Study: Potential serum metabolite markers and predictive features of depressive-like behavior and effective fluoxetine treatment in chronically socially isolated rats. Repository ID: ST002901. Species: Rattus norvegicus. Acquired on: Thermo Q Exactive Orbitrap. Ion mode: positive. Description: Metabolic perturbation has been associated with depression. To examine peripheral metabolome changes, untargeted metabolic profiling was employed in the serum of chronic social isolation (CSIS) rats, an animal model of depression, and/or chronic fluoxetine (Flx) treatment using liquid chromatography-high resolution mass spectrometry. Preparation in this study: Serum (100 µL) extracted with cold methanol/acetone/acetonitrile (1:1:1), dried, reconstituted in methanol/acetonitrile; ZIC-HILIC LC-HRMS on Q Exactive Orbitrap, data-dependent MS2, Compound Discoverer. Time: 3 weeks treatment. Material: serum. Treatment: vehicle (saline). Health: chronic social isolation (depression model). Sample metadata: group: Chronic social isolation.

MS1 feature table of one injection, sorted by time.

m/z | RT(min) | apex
356.278 | 6.14 | 1.6e5
258.133 | 6.14 | 1.4e5
325.052 | 6.14 | 1.1e5
323.153 | 6.14 | 6.7e4
248.148 | 6.14 | 5.4e4
228.158 | 6.14 | 5.3e4
145.060 | 6.14 | 4.8e4
133.063 | 6.14 | 3.9e4
100.072 | 6.14 | 3.6e4
198.112 | 6.14 | 3.5e4
342.263 | 6.20 | 6.7e5
288.252 | 6.20 | 5.7e5
542.141 | 6.20 | 8.2e4
742.535 | 6.20 | 7.9e4
242.211 | 6.20 | 6.8e4
83.080 | 6.20 | 6.7e4
202.143 | 6.20 | 6.0e4
124.075 | 6.20 | 5.5e4
212.149 | 6.20 | 5.3e4
220.081 | 6.20 | 5.2e4
107.060 | 6.20 | 4.1e4
202.180 | 6.20 | 3.2e4
112.075 | 6.20 | 2.9e4
544.138 | 6.20 | 2.5e4
104.107 | 6.25 | 1.2e6
113.107 | 6.25 | 4.9e5
235.107 | 6.25 | 4.9e5
63.018 | 6.25 | 1.1e5
168.057 | 6.25 | 1.1e5
68.997 | 6.25 | 6.4e4
168.102 | 6.25 | 5.9e4
144.138 | 6.25 | 4.4e4
124.058 | 6.25 | 2.7e4
269.094 | 6.31 | 1.1e6
176.128 | 6.31 | 1.0e6
84.057 | 6.31 | 8.9e5
150.091 | 6.31 | 5.0e5
234.067 | 6.31 | 2.7e5
252.089 | 6.31 | 1.7e5
373.109 | 6.31 | 1.3e5
174.148 | 6.31 | 9.9e4
155.118 | 6.31 | 6.7e4
740.519 | 6.31 | 6.5e4
627.532 | 6.31 | 5.1e4
201.990 | 6.31 | 4.8e4
467.299 | 6.31 | 4.6e4
714.504 | 6.31 | 4.1e4
876.555 | 6.31 | 3.9e4
199.180 | 6.31 | 3.6e4
71.060 | 6.31 | 3.2e4
102.066 | 6.37 | 1.2e6
116.107 | 6.37 | 8.5e5
83.052 | 6.37 | 1.4e5
124.087 | 6.37 | 1.2e5
328.247 | 6.37 | 9.6e4
260.221 | 6.37 | 8.5e4
690.503 | 6.37 | 8.1e4
213.982 | 6.37 | 6.5e4
197.000 | 6.37 | 5.8e4
96.044 | 6.37 | 5.8e4
181.014 | 6.37 | 5.6e4
143.118 | 6.37 | 5.6e4
129.103 | 6.37 | 3.1e4
110.060 | 6.37 | 3.1e4
316.247 | 6.42 | 1.5e6
191.062 | 6.42 | 7.1e5
141.010 | 6.42 | 4.8e5
160.096 | 6.42 | 1.6e5
256.109 | 6.42 | 1.1e5
218.073 | 6.42 | 5.8e4
314.232 | 6.48 | 1.4e6
533.324 | 6.48 | 4.5e5
143.007 | 6.48 | 1.6e5
516.297 | 6.48 | 1.6e5
125.107 | 6.48 | 1.5e5
63.522 | 6.48 | 1.3e5
182.036 | 6.48 | 9.8e4
108.081 | 6.48 | 6.7e4
233.128 | 6.48 | 5.2e4
64.022 | 6.48 | 3.6e4
158.154 | 6.53 | 6.4e5
358.185 | 6.53 | 3.9e5
186.067 | 6.53 | 3.6e5
165.046 | 6.53 | 1.3e5
83.080 | 6.53 | 1.3e5
175.031 | 6.53 | 7.3e4
242.174 | 6.58 | 6.6e5
658.203 | 6.58 | 4.0e5
142.122 | 6.58 | 2.9e5
220.052 | 6.58 | 2.4e5
436.159 | 6.58 | 2.2e5
156.080 | 6.58 | 2.1e5
167.026 | 6.58 | 2.0e5
218.138 | 6.58 | 1.9e5
185.059 | 6.58 | 1.7e5
97.076 | 6.58 | 1.6e5
312.216 | 6.58 | 1.5e5
240.047 | 6.58 | 1.2e5
264.078 | 6.58 | 1.2e5
240.177 | 6.58 | 1.1e5
328.320 | 6.58 | 1.1e5
239.976 | 6.58 | 1.0e5
129.070 | 6.58 | 8.7e4
106.065 | 6.58 | 8.6e4
222.049 | 6.58 | 8.4e4
172.096 | 6.58 | 7.9e4
172.133 | 6.58 | 7.5e4
169.059 | 6.58 | 7.0e4
111.055 | 6.58 | 6.8e4
139.054 | 6.58 | 6.5e4
223.988 | 6.58 | 6.1e4
122.084 | 6.58 | 5.7e4
182.009 | 6.58 | 5.1e4
103.053 | 6.58 | 5.0e4
132.102 | 6.64 | 1.6e6
102.066 | 6.64 | 1.5e6
179.025 | 6.64 | 1.4e6
128.062 | 6.64 | 1.4e6
241.076 | 6.64 | 1.2e6
116.062 | 6.64 | 1.1e6
146.980 | 6.64 | 1.1e6
117.070 | 6.64 | 9.5e5
60.019 | 6.64 | 8.1e5
152.026 | 6.64 | 8.0e5
170.072 | 6.64 | 7.6e5
242.062 | 6.64 | 6.5e5
204.057 | 6.64 | 6.4e5
242.065 | 6.64 | 5.1e5
162.023 | 6.64 | 5.0e5
182.096 | 6.64 | 4.6e5
64.016 | 6.64 | 4.5e5
149.015 | 6.64 | 4.3e5
243.073 | 6.64 | 4.2e5
246.067 | 6.64 | 3.9e5
169.064 | 6.64 | 3.6e5
465.161 | 6.64 | 3.5e5
60.518 | 6.64 | 2.9e5
154.023 | 6.64 | 2.3e5
194.073 | 6.64 | 1.8e5
489.796 | 6.64 | 1.5e5
140.026 | 6.64 | 1.4e5
60.269 | 6.64 | 1.1e5
187.030 | 6.64 | 1.1e5
340.002 | 6.64 | 9.9e4
137.014 | 6.64 | 9.2e4
144.057 | 6.64 | 9.1e4
165.010 | 6.64 | 8.8e4
368.424 | 6.64 | 8.5e4
103.955 | 6.64 | 7.7e4
489.815 | 6.64 | 7.6e4
77.038 | 6.64 | 6.7e4
190.041 | 6.64 | 6.3e4
169.097 | 6.64 | 4.7e4
100.039 | 6.64 | 3.7e4
157.005 | 6.64 | 3.7e4
463.165 | 6.69 | 1.0e6
166.053 | 6.69 | 7.0e5
224.095 | 6.69 | 6.0e5
200.164 | 6.69 | 4.4e5
213.123 | 6.69 | 4.0e5
459.180 | 6.69 | 3.5e5
456.330 | 6.69 | 2.6e5
188.128 | 6.69 | 2.5e5
423.134 | 6.69 | 2.3e5
242.088 | 6.69 | 2.0e5
167.062 | 6.69 | 1.8e5
240.118 | 6.69 | 1.7e5
240.105 | 6.69 | 1.6e5
131.085 | 6.69 | 1.5e5
141.102 | 6.69 | 1.5e5
240.044 | 6.69 | 1.2e5
381.028 | 6.69 | 1.1e5
111.044 | 6.69 | 9.7e4
91.950 | 6.69 | 7.8e4
159.080 | 6.69 | 6.5e4
141.065 | 6.69 | 5.1e4
181.133 | 6.69 | 3.9e4
67.029 | 6.69 | 3.8e4
115.049 | 6.69 | 3.8e4
457.184 | 6.75 | 8.5e5
84.081 | 6.75 | 8.2e5
184.063 | 6.75 | 6.1e5
218.113 | 6.75 | 3.7e5
216.159 | 6.75 | 2.7e5
158.117 | 6.75 | 1.7e5
158.096 | 6.75 | 5.0e4
286.200 | 6.80 | 7.4e5
83.064 | 6.80 | 3.7e5
83.055 | 6.80 | 2.1e5
152.070 | 6.80 | 5.5e4
156.102 | 6.80 | 4.5e4
748.525 | 6.86 | 7.7e5
776.556 | 6.86 | 7.3e5
780.588 | 6.86 | 7.1e5
778.571 | 6.86 | 4.2e5
774.541 | 6.86 | 2.8e5
274.201 | 6.86 | 2.1e5
83.052 | 6.86 | 1.7e5
808.618 | 6.86 | 1.7e5
272.185 | 6.86 | 7.5e4
